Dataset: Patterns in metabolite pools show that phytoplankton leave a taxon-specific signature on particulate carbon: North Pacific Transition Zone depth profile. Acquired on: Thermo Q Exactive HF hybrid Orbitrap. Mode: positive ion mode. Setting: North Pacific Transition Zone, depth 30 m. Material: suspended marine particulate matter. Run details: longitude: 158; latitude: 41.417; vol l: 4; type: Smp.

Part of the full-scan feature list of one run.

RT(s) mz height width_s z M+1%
478 219.009 1.2e5 12 - -
478 374.101 8.3e4 9 - -
478 186.089 7.9e4 8 - -
479 138.140 2.8e5 12 - -
479 161.092 2.4e5 37 - -
479 480.176 1.4e5 18 - -
479 473.178 1.3e5 12 - -
479 221.897 1.1e5 59 - -
479 136.039 8.8e4 7 - -
479 84.058 8.3e4 8 - -
479 417.188 8.0e4 16 - -
479 182.118 7.4e4 25 - -
479 90.056 7.3e4 50 - -
479 211.300 7.0e4 16 - -
479 190.097 5.6e4 23 - -
479 133.076 4.1e5 13 - -
479 174.124 3.2e5 14 - -
479 230.096 3.0e5 21 - -
479 146.060 1.8e5 13 - -
479 145.979 1.2e5 39 - -
479 373.093 8.7e4 63 - -
479 214.127 7.6e4 26 - -
479 240.143 7.4e4 22 - -
479 313.143 7.2e4 14 - -
479 196.108 7.1e4 32 - -
479 314.146 6.5e4 21 - -
480 137.637 4.0e5 10 3 39
480 330.141 3.9e5 21 - -
480 138.475 3.6e5 11 - -
480 74.061 2.7e5 75 - -
480 274.151 1.9e5 51 - -
480 92.050 1.8e5 7 - -
480 148.087 1.3e5 26 - -
480 150.103 1.3e5 10 - -
480 134.118 8.9e4 25 - -
480 210.113 8.3e4 23 - -
480 160.037 7.3e4 14 - -
480 126.092 6.7e4 21 - -
481 383.218 3.4e5 80 - -
481 416.185 3.2e5 14 - -
